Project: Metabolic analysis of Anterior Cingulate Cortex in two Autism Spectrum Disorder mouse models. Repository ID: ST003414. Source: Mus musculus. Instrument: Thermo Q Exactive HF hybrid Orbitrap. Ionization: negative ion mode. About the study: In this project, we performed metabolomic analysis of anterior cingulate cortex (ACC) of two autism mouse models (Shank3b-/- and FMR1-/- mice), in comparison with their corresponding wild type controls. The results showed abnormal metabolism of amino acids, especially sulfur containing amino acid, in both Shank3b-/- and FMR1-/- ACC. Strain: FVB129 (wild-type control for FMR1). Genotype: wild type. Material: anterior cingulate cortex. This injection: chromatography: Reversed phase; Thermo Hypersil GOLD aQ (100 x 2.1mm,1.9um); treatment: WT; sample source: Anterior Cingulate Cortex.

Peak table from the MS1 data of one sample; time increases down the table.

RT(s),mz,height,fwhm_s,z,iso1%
901,196.0264,5.0e5,11,-,-
901,223.0191,4.8e5,8,-,-
901,222.0231,4.8e5,14,-,-
901,141.9290,4.5e5,5,-,-
901,417.2419,4.4e5,4,-,-
901,479.1414,4.4e5,4,-,-
901,197.0228,4.2e5,8,-,-
901,114.9344,4.2e5,6,-,-
901,174.0245,4.1e5,7,-,-
901,203.9465,3.9e5,4,-,-
901,165.0359,3.7e5,4,-,-
901,150.0239,3.3e5,5,-,-
901,151.0232,3.3e5,4,-,-
901,486.2918,3.2e5,5,-,-
901,135.8951,3.0e5,5,-,-
901,164.0395,2.7e5,4,-,-
901,583.3813,2.5e5,4,-,-
902,233.0432,1.2e6,7,-,-
902,276.0543,7.9e5,5,-,-
902,131.0140,7.9e5,6,-,-
902,231.0505,7.1e5,8,-,-
902,531.2311,6.5e5,12,-,-
902,611.5268,6.2e5,5,-,-
902,115.8981,3.9e5,18,-,-
902,647.3299,3.4e5,4,-,-
902,118.9271,3.2e5,6,-,-
902,201.8594,3.1e5,4,-,-
902,110.9761,2.4e5,5,-,-
902,101.9245,1.8e5,6,-,-
903,158.9393,1.0e6,9,-,-
903,489.2786,9.7e5,5,-,-
903,413.2713,9.5e5,8,-,-
903,619.4672,5.9e5,7,-,-
903,161.9361,5.1e5,9,-,-
903,208.0466,5.0e5,5,-,-
903,209.0428,4.6e5,7,-,-
903,235.0390,4.6e5,7,-,-
903,145.0296,4.5e5,9,-,-
904,471.2099,1.1e6,13,-,-
904,901.6810,8.7e5,5,-,-
904,234.0428,6.7e5,8,-,-
904,458.2765,6.6e5,6,-,-
904,889.7253,5.9e5,5,-,-
904,377.2358,5.1e5,7,-,-
904,646.4288,5.0e5,3,-,-
904,131.9448,4.8e5,8,-,-
904,379.1804,4.6e5,4,-,-
904,238.0377,3.9e5,5,-,-
904,457.2796,3.7e5,4,-,-
904,218.9586,3.4e5,6,-,-
904,173.9552,3.1e5,7,-,-
904,176.0596,3.0e5,5,-,-
904,802.5990,2.9e5,6,-,-
905,902.6826,9.8e5,6,1,83
905,753.4670,6.6e5,6,-,-
905,379.2472,4.2e5,8,-,-
905,485.2253,3.9e5,12,-,-
905,282.6758,9.1e5,4,-,-
905,342.2706,8.7e5,6,-,-
905,675.4884,8.2e5,5,-,-
905,284.5751,7.1e5,4,-,-
905,205.0871,7.0e5,21,-,-
905,680.4456,6.0e5,6,-,-
905,277.9800,6.0e5,4,-,-
905,679.4464,5.4e5,5,-,-
905,631.4803,5.2e5,5,-,-
905,1038.8115,3.7e5,6,-,-
906,267.2340,7.0e5,6,-,-
906,676.4909,6.6e5,4,-,-
906,391.2530,6.3e5,6,-,-
906,401.2896,5.6e5,6,-,-
906,282.0296,4.9e5,6,-,-
906,637.5427,4.8e5,5,-,-
907,635.5040,1.1e6,4,-,-
907,613.5215,7.5e5,3,-,-
907,204.0908,5.6e5,16,-,-
907,568.4816,4.5e5,3,-,-
907,912.4893,2.4e5,12,1,68
907,415.3078,1.1e6,5,-,-
907,636.3534,9.8e5,14,1,33
907,436.2932,6.7e5,3,-,-
907,650.3683,3.2e5,7,-,-
907,914.5051,3.0e5,13,-,-
907,930.4995,2.5e5,5,-,-
908,347.2433,1.1e6,15,1,24
908,794.5723,9.9e5,11,1,58
908,409.2454,7.2e5,11,-,-
908,610.3747,4.8e5,7,-,-
908,867.5976,3.7e5,12,-,-
908,724.5304,3.1e5,6,-,-
908,419.2445,3.0e5,13,-,-
908,904.5580,2.5e5,7,-,-
908,704.3790,2.0e5,6,-,-
908,810.5320,1.8e5,14,-,-
908,832.6099,1.8e5,10,-,-
908,648.3901,1.4e5,17,-,-
909,594.3428,6.9e5,7,-,-
909,431.1901,5.1e5,8,-,-
909,652.3843,5.1e5,5,-,-
909,430.1585,2.8e5,12,-,-
909,630.3039,2.5e5,5,-,-
909,149.8309,2.0e5,4,-,-
909,654.3635,1.7e5,4,-,-
909,721.5051,1.6e5,7,-,-
910,608.3220,1.1e6,7,1,29
910,390.2689,6.0e5,5,-,-
910,506.3261,4.5e5,5,-,-
910,418.2475,2.2e5,12,-,-
910,932.5024,1.4e5,15,-,-
910,915.5088,1.3e5,9,-,-
910,522.2856,1.1e5,8,-,-
910,230.8698,1.1e5,16,-,-
911,666.4000,4.0e5,7,-,-
911,462.2553,2.3e5,13,-,-
911,135.8951,2.0e5,23,-,-
911,218.9585,1.8e5,57,-,-
911,386.1513,1.8e5,11,-,-
911,459.2553,1.7e5,11,-,-
911,622.3734,1.6e5,5,-,-
911,115.9248,1.3e5,15,-,-
911,669.4603,1.3e5,8,-,-
911,846.6253,1.2e5,17,-,-
911,602.3495,1.2e5,7,-,-
911,193.0157,1.1e5,15,-,-
911,778.5624,1.0e5,4,-,-
912,299.2595,3.3e5,8,-,-
912,606.3435,2.8e5,8,-,-
912,114.9344,2.3e5,20,-,-
912,319.2646,2.2e5,5,-,-
912,217.8543,2.2e5,17,-,-
912,243.9585,2.1e5,16,-,-
912,229.9428,1.8e5,16,-,-
912,638.3690,1.8e5,5,-,-
912,333.2265,1.7e5,10,-,-
912,152.9963,1.5e5,11,-,-
912,560.3362,1.4e5,11,-,-
912,422.2394,1.3e5,10,-,-
912,723.3733,1.2e5,5,-,-
912,203.0352,1.1e5,17,-,-
912,288.0349,1.0e5,13,-,-
913,712.4427,1.1e6,6,1,34
913,511.3052,6.2e5,6,1,30
913,641.2405,5.2e5,7,1,48
913,592.3633,4.5e5,5,1,37
913,606.3792,4.2e5,8,1,40
913,680.4159,4.1e5,6,-,-
913,546.2836,4.0e5,8,-,-
913,676.3844,3.7e5,8,1,33
913,620.3946,3.1e5,6,-,-
913,725.3906,2.5e5,5,-,-
913,640.2430,2.4e5,8,-,-
913,376.2360,2.2e5,12,-,-
913,148.0282,2.0e5,17,-,-
913,464.2505,1.9e5,12,-,-
913,532.2577,1.9e5,11,-,-
913,567.4754,1.9e5,4,-,-
913,433.3333,1.9e5,8,-,-
913,754.4539,1.8e5,4,-,-
913,581.2184,1.6e5,7,-,-
913,143.9255,1.5e5,18,-,-
913,435.1340,1.5e5,15,-,-
913,616.3635,1.4e5,9,-,-
913,435.2540,1.4e5,9,-,-
913,131.0756,1.3e5,5,-,-
913,533.2549,1.2e5,9,-,-
914,916.4733,1.2e6,21,2,99
914,444.2437,7.9e5,13,-,-
914,387.1478,7.5e5,10,1,25
914,488.2509,6.1e5,12,-,-
914,736.4066,5.9e5,9,1,37
914,489.2476,5.1e5,12,1,33
914,375.2363,3.8e5,11,-,-
914,487.2542,3.4e5,12,-,-
914,420.2433,2.8e5,12,-,-
914,650.3331,2.8e5,8,-,-
914,692.4157,2.7e5,13,-,-
914,374.2400,2.4e5,12,-,-
914,521.2899,2.3e5,5,-,-
914,670.4571,2.2e5,9,-,-
914,671.4548,2.1e5,9,-,-
914,547.3249,2.1e5,14,-,-
914,242.1765,2.0e5,8,-,-
914,682.3954,2.0e5,6,-,-
914,870.6254,1.7e5,19,1,74
914,465.2468,1.7e5,11,-,-
914,379.2288,1.7e5,9,-,-
914,768.4691,1.6e5,4,-,-
914,301.2380,1.6e5,13,-,-
914,531.2613,1.5e5,9,-,-
914,682.3597,1.4e5,8,-,-
914,458.2597,1.3e5,11,-,-
914,267.0144,1.3e5,15,-,-
914,434.2594,1.2e5,9,-,-
914,687.3520,1.0e5,9,-,-
915,445.2404,6.6e5,15,-,-
915,431.1549,5.8e5,12,1,35
915,446.2406,3.3e5,12,-,-
915,346.2474,3.0e5,11,-,-
915,203.9464,2.8e5,19,-,-
915,277.0509,2.0e5,16,-,-
915,407.1903,1.9e5,6,-,-
915,413.2898,1.7e5,4,-,-
915,378.2325,1.6e5,11,-,-
915,443.0662,1.4e5,9,-,-
915,341.1466,1.3e5,9,-,-
915,391.2482,1.3e5,8,-,-
915,442.2513,1.1e5,9,-,-
915,165.8378,1.1e5,15,-,-
915,173.9552,1.0e5,57,-,-
915,390.2532,1.0e5,7,-,-
916,421.2393,2.9e5,11,-,-
916,834.5840,2.2e5,11,1,54
916,844.6051,1.8e5,21,-,-
916,909.5525,1.3e5,16,1,86
917,634.3378,6.6e5,8,1,30
917,546.3211,5.3e5,16,-,-
917,878.4998,5.2e5,21,1,55
917,888.6250,3.6e5,31,-,-
917,141.9290,3.0e5,19,-,-
917,260.0459,2.9e5,24,-,-
917,838.5635,2.7e5,22,1,51
917,239.2386,2.7e5,4,-,-
917,304.0530,1.9e5,17,-,-
917,447.2364,1.9e5,12,-,-
917,463.2524,1.8e5,14,-,-
917,660.3535,1.5e5,7,-,-
917,854.5196,1.5e5,17,-,-
917,486.2583,1.4e5,10,-,-
917,163.8408,1.1e5,14,-,-
917,819.5214,1.0e5,11,-,-
918,506.3263,4.1e5,6,-,-
918,264.0342,3.9e5,16,-,-
918,620.3585,3.4e5,11,1,43
918,373.2965,2.5e5,5,-,-
918,662.4054,1.5e5,10,-,-
918,165.0413,1.4e5,8,-,-
918,950.4723,1.2e5,14,-,-
918,409.3705,1.1e5,4,-,-
919,598.3741,7.9e5,6,1,28
919,508.3419,7.8e5,7,1,30
919,161.9360,4.8e5,18,-,-
919,568.3631,4.0e5,6,1,36
919,804.5778,3.0e5,10,1,58
919,235.0391,1.9e5,17,-,-
919,654.3097,1.9e5,6,-,-
919,463.2841,1.7e5,9,-,-
919,558.3352,1.7e5,4,-,-
919,145.5952,1.5e5,5,-,-
919,708.4471,1.4e5,6,-,-
919,119.9247,1.3e5,13,-,-
919,664.3830,1.3e5,4,-,-
919,710.5599,1.2e5,9,-,-
919,320.0614,1.1e5,13,-,-
920,744.5573,7.3e5,14,1,49
920,590.3480,2.7e5,8,-,-
920,630.3791,2.5e5,6,-,-
920,275.0579,1.9e5,18,-,-
920,760.4911,1.7e5,5,-,-
920,632.3945,1.6e5,5,-,-
920,208.9219,1.4e5,19,-,-
920,537.3216,1.4e5,4,-,-
920,325.2755,1.3e5,7,-,-
920,892.6103,1.1e5,9,-,-
920,239.0343,1.0e5,12,-,-
920,407.3540,8.0e5,8,1,28
920,497.3165,7.6e5,8,1,32
920,238.0379,1.3e5,16,-,-
920,550.3158,1.2e5,6,-,-
920,718.4320,1.1e5,8,-,-
920,252.9291,1.0e5,10,-,-
922,149.0245,2.7e5,18,-,-
922,634.3738,1.4e5,12,-,-
922,1084.0331,1.0e5,11,-,-
922,541.3430,4.0e5,7,1,26
922,674.3690,3.0e5,9,-,-
922,585.3670,1.9e5,5,-,-
922,678.3994,1.5e5,17,-,-
922,297.2807,9.9e4,6,-,-
923,399.3122,1.1e6,5,1,26
923,265.2540,9.5e5,5,1,18
923,282.2806,1.9e5,4,-,-
923,896.4940,1.3e5,18,-,-
923,629.3921,1.3e5,7,-,-
923,708.3502,1.2e5,14,-,-
923,1113.4940,1.1e5,9,-,-
923,266.0180,1.0e5,14,-,-
924,564.3320,2.6e5,8,-,-
924,660.3893,1.6e5,10,-,-
924,899.5142,1.4e5,30,-,-
924,732.4461,1.1e5,5,-,-
924,716.4152,1.1e5,7,-,-
925,443.2483,1.1e6,6,-,-
925,608.3947,5.6e5,5,1,39
925,367.3587,3.5e5,19,-,-
925,696.4896,3.1e5,7,-,-
925,610.5420,1.7e5,11,-,-
925,474.1542,1.5e5,88,-,-
925,900.5255,1.4e5,16,-,-
925,349.2427,1.3e5,4,-,-
925,872.5420,1.1e5,9,-,-
925,604.3633,1.1e5,18,-,-
926,383.1897,3.8e5,10,-,-
926,936.5769,2.6e5,10,1,51
926,451.2548,2.3e5,11,-,-
926,585.1985,2.2e5,8,-,-
926,591.4125,1.7e5,14,-,-
926,586.3768,1.4e5,9,-,-
927,283.2933,1.0e6,8,-,-
927,593.4105,6.3e5,11,-,-
927,284.7134,6.3e5,6,-,-
927,281.8268,5.7e5,7,-,-
927,848.8098,4.6e5,7,1,52
927,571.4945,3.4e5,7,-,-
927,485.2736,3.2e5,9,1,42
927,379.2154,3.0e5,16,-,-
927,529.2806,1.8e5,10,-,-
927,115.9446,1.7e5,14,-,-
927,723.4177,1.7e5,9,1,73
927,776.4364,1.7e5,9,-,-
927,423.2611,1.6e5,22,-,-
927,260.9564,1.5e5,85,-,-
927,363.2396,1.4e5,7,-,-
927,392.2351,1.4e5,11,-,-
927,585.3794,1.4e5,9,-,-
927,183.0302,1.3e5,86,-,-
927,886.6072,1.2e5,12,-,-
927,747.3711,1.1e5,74,-,-
927,134.9931,1.0e5,85,-,-
927,760.3340,9.9e4,6,-,-
928,757.3344,8.1e5,9,1,62
928,223.0288,5.4e5,11,-,-
928,473.1529,5.0e5,93,-,-
928,685.3533,5.0e5,94,-,-
928,852.5964,3.4e5,11,1,53
928,898.5102,3.1e5,23,-,-
928,401.3085,2.4e5,5,-,-
928,461.2233,2.3e5,6,-,-
928,1096.7923,2.2e5,6,-,-
928,402.3090,2.1e5,6,-,-
928,600.5134,1.9e5,8,-,-
928,383.2974,1.6e5,7,-,-
928,322.1950,1.5e5,35,-,-
928,530.3262,1.2e5,17,-,-
928,135.0455,1.1e5,13,-,-
928,399.1705,1.1e5,54,-,-
929,337.2733,1.1e6,7,1,27
929,677.5053,9.9e5,7,1,45
929,403.3052,5.5e5,6,-,-
929,344.2860,5.5e5,7,-,-
929,429.3398,4.7e5,4,-,-
929,459.2272,4.7e5,8,-,-
929,460.2259,3.8e5,8,-,-
929,605.4646,3.8e5,7,1,51
929,890.4673,3.7e5,9,1,50
929,381.2625,3.1e5,7,-,-
929,179.1082,3.0e5,33,-,-
929,457.2272,2.9e5,5,-,-
929,383.3539,2.7e5,5,-,-
929,665.3944,2.7e5,8,1,58
929,387.2963,2.2e5,7,-,-
929,701.3647,2.1e5,13,-,-
929,274.9722,1.9e5,78,-,-
929,286.6291,1.4e5,5,-,-
929,351.2517,1.3e5,6,-,-
929,341.2230,1.3e5,6,-,-
929,771.3482,1.1e5,7,-,-
929,257.1762,1.1e5,24,-,-
930,909.6550,1.2e6,6,1,53
930,284.9408,6.8e5,8,-,-
930,281.6024,6.7e5,8,-,-
930,394.2343,3.0e5,12,-,-
930,636.3891,2.9e5,11,1,45
930,393.2682,2.3e5,8,-,-
930,912.6152,2.1e5,10,1,48
930,439.2378,2.0e5,9,-,-
930,830.5204,1.8e5,12,-,-
930,473.2069,1.7e5,27,-,-
930,679.4095,1.6e5,5,-,-
930,687.3518,1.4e5,73,-,-
930,759.3879,1.4e5,10,-,-
930,595.4100,1.3e5,10,-,-
930,416.2851,1.3e5,8,-,-
930,197.6357,1.3e5,9,-,-
930,151.8570,1.3e5,69,-,-
930,642.3990,1.2e5,6,-,-
930,101.9245,1.2e5,58,-,-
930,610.4011,1.1e5,12,-,-
931,368.3171,2.0e5,7,-,-
931,697.4213,1.9e5,10,1,59
931,662.3615,1.1e5,10,-,-
932,622.3733,2.7e5,6,-,-
932,736.4931,2.3e5,7,-,-
932,115.9235,2.1e5,36,-,-
932,949.5306,1.9e5,12,-,-
932,854.4994,1.3e5,9,-,-
933,856.5110,4.6e5,24,-,-
933,634.3741,1.1e5,9,-,-
933,128.9501,1.1e5,13,-,-
934,747.5217,8.5e5,23,-,-
934,788.5468,7.3e5,45,1,46
